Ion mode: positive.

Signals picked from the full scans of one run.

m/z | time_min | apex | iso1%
480.304 | 10.58 | 1.6e1 | -
769.276 | 10.58 | 1.1e1 | -
1406.644 | 10.59 | 6.5e1 | 112
723.419 | 10.59 | 6.2e1 | -
1380.688 | 10.59 | 5.7e1 | 99
728.291 | 10.59 | 4.6e1 | -
673.308 | 10.59 | 2.8e1 | -
568.225 | 10.59 | 2.2e1 | -
163.060 | 10.59 | 2.2e1 | -
724.446 | 10.59 | 2.2e1 | -
163.151 | 10.59 | 1.9e1 | -
366.145 | 10.60 | 7.2e1 | 37
1382.674 | 10.60 | 6.3e1 | -
1381.704 | 10.60 | 6.1e1 | -
1383.227 | 10.60 | 3.9e1 | -
839.407 | 10.60 | 3.2e1 | -
732.781 | 10.60 | 2.7e1 | -
1041.993 | 10.60 | 2.4e1 | -
668.339 | 10.60 | 2.3e1 | -
1048.496 | 10.60 | 2.1e1 | -
1068.955 | 10.60 | 1.6e1 | -
1324.540 | 10.60 | 1.4e1 | -
407.192 | 10.60 | 1.2e1 | -
766.251 | 10.60 | 1.1e1 | -
715.328 | 10.60 | 6.1e1 | 63
368.642 | 10.60 | 3.9e1 | -
1271.641 | 10.60 | 3.3e1 | -
571.234 | 10.60 | 3.3e1 | -
285.120 | 10.60 | 3.2e1 | -
286.122 | 10.60 | 2.9e1 | -
735.294 | 10.60 | 2.4e1 | -
767.276 | 10.60 | 1.8e1 | -
471.257 | 10.60 | 1.6e1 | -
729.285 | 10.61 | 2.5e1 | -
649.215 | 10.61 | 1.6e1 | -
293.211 | 10.62 | 3.0e1 | -
365.648 | 10.62 | 1.8e1 | -
679.375 | 10.62 | 1.2e1 | -
577.281 | 10.63 | 6.4e1 | 35
128.955 | 10.65 | 3.4e1 | -
1153.642 | 10.66 | 1.2e1 | -
141.961 | 10.67 | 3.8e1 | -
130.970 | 10.67 | 2.7e1 | -
469.141 | 10.67 | 2.2e1 | -
139.989 | 10.68 | 3.0e1 | -
143.963 | 10.69 | 2.6e1 | -
458.265 | 10.70 | 3.3e1 | -
111.521 | 10.70 | 2.1e1 | -
110.020 | 10.71 | 3.1e1 | -
492.272 | 10.72 | 6.6e1 | -
412.205 | 10.73 | 3.6e1 | -
452.250 | 10.74 | 3.9e1 | -
182.975 | 10.74 | 1.8e1 | -
104.103 | 10.74 | 1.3e1 | -
159.964 | 10.74 | 1.3e1 | -
111.984 | 10.75 | 1.7e1 | -
112.517 | 10.76 | 1.5e1 | -
158.002 | 10.77 | 3.0e1 | -
494.321 | 10.77 | 1.8e1 | 38
111.523 | 10.80 | 2.0e1 | -
143.961 | 10.81 | 2.2e1 | -
100.008 | 10.81 | 1.2e1 | -
130.008 | 10.83 | 1.4e1 | -
243.885 | 10.83 | 1.2e1 | -
128.952 | 10.85 | 3.8e1 | -
241.882 | 10.87 | 1.7e1 | -
139.988 | 10.87 | 3.5e1 | -
130.968 | 10.87 | 3.5e1 | -
186.960 | 10.88 | 4.5e1 | -
144.982 | 10.88 | 1.2e1 | -
110.018 | 10.92 | 3.4e1 | -
113.016 | 10.92 | 1.6e1 | -
186.963 | 10.93 | 3.8e1 | -
115.965 | 10.93 | 3.0e1 | -
169.978 | 10.93 | 1.4e1 | -
102.020 | 10.93 | 1.2e1 | -
101.069 | 10.94 | 1.1e1 | -
143.959 | 10.96 | 2.1e1 | -
279.220 | 10.98 | 2.9e1 | -
553.429 | 10.98 | 2.8e1 | -
135.113 | 10.98 | 1.2e1 | -
595.290 | 10.98 | 5.1e1 | -
130.967 | 10.99 | 2.4e1 | -
353.139 | 10.99 | 2.4e1 | -
111.981 | 11.00 | 2.1e1 | -
111.519 | 11.02 | 1.9e1 | -
112.516 | 11.04 | 1.7e1 | -
130.009 | 11.04 | 1.1e1 | -
186.962 | 11.04 | 3.7e1 | -
143.964 | 11.04 | 2.4e1 | -
158.001 | 11.05 | 2.8e1 | -
140.997 | 11.06 | 1.9e1 | -
432.878 | 11.06 | 1.8e1 | -
430.892 | 11.07 | 2.5e1 | -
662.384 | 11.07 | 1.4e1 | -
355.286 | 11.08 | 3.6e1 | 33
100.508 | 11.08 | 3.3e1 | -
732.290 | 11.08 | 2.1e1 | -
733.284 | 11.08 | 1.6e1 | -
368.151 | 11.09 | 3.2e1 | -
661.372 | 11.09 | 2.3e1 | -
110.020 | 11.09 | 3.1e1 | -
337.271 | 11.09 | 3.0e1 | -
130.968 | 11.09 | 2.6e1 | -
263.240 | 11.09 | 2.1e1 | -
184.985 | 11.10 | 1.9e1 | -
697.402 | 11.10 | 1.3e1 | -
302.979 | 11.12 | 1.4e1 | -
506.253 | 11.13 | 5.0e1 | -
169.978 | 11.13 | 1.3e1 | -
469.228 | 11.14 | 6.0e1 | -
527.236 | 11.14 | 5.7e1 | -
559.172 | 11.14 | 4.5e1 | 45
110.019 | 11.14 | 3.4e1 | -
494.323 | 11.14 | 2.4e1 | -
1010.488 | 11.14 | 2.0e1 | -
563.178 | 11.14 | 1.5e1 | -
558.165 | 11.15 | 5.3e1 | -
469.236 | 11.15 | 5.2e1 | -
1009.506 | 11.15 | 3.7e1 | 76
488.242 | 11.15 | 3.3e1 | -
145.953 | 11.15 | 1.3e1 | -
128.953 | 11.15 | 3.3e1 | -
560.173 | 11.17 | 1.2e1 | -
111.520 | 11.20 | 2.7e1 | -
165.985 | 11.20 | 1.5e1 | -
392.183 | 11.21 | 2.4e1 | -
500.263 | 11.21 | 2.3e1 | -
577.212 | 11.23 | 2.0e1 | -
283.215 | 11.25 | 1.3e1 | -
186.958 | 11.26 | 3.1e1 | -
143.964 | 11.26 | 2.1e1 | -
412.205 | 11.26 | 6.8e1 | -
128.950 | 11.26 | 3.0e1 | -
1040.663 | 11.26 | 1.9e1 | -
361.233 | 11.26 | 1.6e1 | -
542.317 | 11.27 | 4.6e1 | -
619.255 | 11.27 | 3.7e1 | -
548.296 | 11.27 | 3.1e1 | -
502.317 | 11.27 | 2.7e1 | -
184.074 | 11.27 | 2.6e1 | -
278.623 | 11.27 | 2.0e1 | -
301.204 | 11.27 | 1.2e1 | -
287.630 | 11.28 | 3.4e1 | -
184.985 | 11.28 | 2.2e1 | -
337.169 | 11.28 | 1.5e1 | -
141.981 | 11.29 | 2.5e1 | -
335.167 | 11.29 | 1.5e1 | -
618.249 | 11.29 | 1.3e1 | -
601.263 | 11.30 | 4.5e1 | -
143.961 | 11.30 | 2.3e1 | -
638.189 | 11.30 | 2.2e1 | -
622.268 | 11.30 | 1.5e1 | -
634.209 | 11.31 | 4.1e1 | -
535.217 | 11.31 | 2.9e1 | -
638.198 | 11.31 | 1.9e1 | -
361.243 | 11.31 | 1.2e1 | -
601.252 | 11.31 | 3.5e1 | -
1151.529 | 11.31 | 1.7e1 | -
1147.500 | 11.33 | 2.1e1 | -
1150.510 | 11.34 | 1.8e1 | -
568.225 | 11.35 | 6.5e1 | -
406.181 | 11.35 | 3.5e1 | -
243.214 | 11.35 | 3.2e1 | -
636.185 | 11.35 | 2.9e1 | -
544.777 | 11.35 | 2.8e1 | -
309.206 | 11.35 | 2.5e1 | -
1051.608 | 11.36 | 5.0e1 | -
113.019 | 11.36 | 1.7e1 | -
610.241 | 11.36 | 1.5e1 | -
566.247 | 11.36 | 1.2e1 | -
543.278 | 11.37 | 6.2e1 | 56
355.280 | 11.37 | 5.6e1 | -
569.230 | 11.37 | 4.7e1 | -
696.415 | 11.37 | 4.2e1 | -
111.524 | 11.37 | 2.3e1 | -
553.277 | 11.37 | 2.8e1 | -
279.226 | 11.37 | 2.5e1 | -
625.303 | 11.37 | 2.1e1 | -
269.178 | 11.37 | 1.4e1 | -
1036.584 | 11.38 | 3.0e1 | 57
141.004 | 11.38 | 1.3e1 | -
158.004 | 11.39 | 2.5e1 | -
542.266 | 11.39 | 1.9e1 | -
158.961 | 11.40 | 5.9e1 | -
701.368 | 11.40 | 3.8e1 | -
275.203 | 11.40 | 2.9e1 | -
113.015 | 11.40 | 2.2e1 | -
141.983 | 11.40 | 1.8e1 | -
572.227 | 11.40 | 1.5e1 | -
101.071 | 11.40 | 1.2e1 | -
482.323 | 11.41 | 7.0e1 | -
115.966 | 11.41 | 2.5e1 | -
241.886 | 11.41 | 1.8e1 | -
111.518 | 11.42 | 2.7e1 | -
140.991 | 11.42 | 1.4e1 | -
111.980 | 11.43 | 1.3e1 | -
139.987 | 11.44 | 3.3e1 | -
130.969 | 11.44 | 1.5e1 | -
128.954 | 11.45 | 2.7e1 | -
